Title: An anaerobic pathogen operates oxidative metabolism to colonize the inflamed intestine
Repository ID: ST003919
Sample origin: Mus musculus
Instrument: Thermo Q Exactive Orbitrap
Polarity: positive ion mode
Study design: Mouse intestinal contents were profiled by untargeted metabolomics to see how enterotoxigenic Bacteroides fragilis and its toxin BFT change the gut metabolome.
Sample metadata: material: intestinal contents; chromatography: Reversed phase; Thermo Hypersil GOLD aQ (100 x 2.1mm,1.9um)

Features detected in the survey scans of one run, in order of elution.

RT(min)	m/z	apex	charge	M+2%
8.50	441.1822	1.8e6	1	38
8.50	316.2231	1.1e6	1	-
8.51	348.2080	3.8e6	2	-
8.51	235.1078	3.7e6	1	-
8.51	695.4087	1.3e6	1	9
8.51	302.2075	1.1e6	1	-
8.52	463.7873	1.0e6	2	-
8.52	403.2137	8.1e5	1	-
8.55	118.0862	1.8e6	-	-
8.56	657.6571	8.5e5	3	-
8.59	380.2181	1.3e6	1	3
8.62	403.2555	2.9e6	1	2
8.63	520.2812	2.7e6	1	7
8.63	118.0862	1.8e6	-	-
8.65	397.1795	7.8e5	1	6
8.69	521.1489	8.4e5	1	35
8.69	558.2961	9.4e5	1	5
8.71	692.3397	1.7e6	3	-
8.72	361.2159	2.4e6	2	-
8.73	453.2346	1.1e6	1	4
8.74	118.0862	1.8e6	-	-
8.75	332.7052	1.0e6	2	-
8.77	74.0965	1.0e6	1	-
8.80	224.0378	1.9e6	1	5
8.80	118.0863	1.8e6	-	-
8.80	427.1668	7.6e5	1	33
8.81	232.0971	1.9e6	1	-
8.81	344.2546	1.1e6	1	-
8.83	500.9250	9.2e5	3	-
8.89	236.1494	7.5e5	1	-
8.90	344.2545	9.5e5	1	-
8.91	823.9047	2.1e6	2	-
8.95	118.0862	1.8e6	-	-
8.98	325.1251	9.7e5	1	10
8.99	722.9222	1.0e6	2	-
9.00	482.2841	8.4e5	3	-
9.00	659.3977	9.1e5	1	8
9.03	427.5728	8.4e5	3	-
9.04	118.0862	1.9e6	-	-
9.08	510.6160	1.2e6	3	-
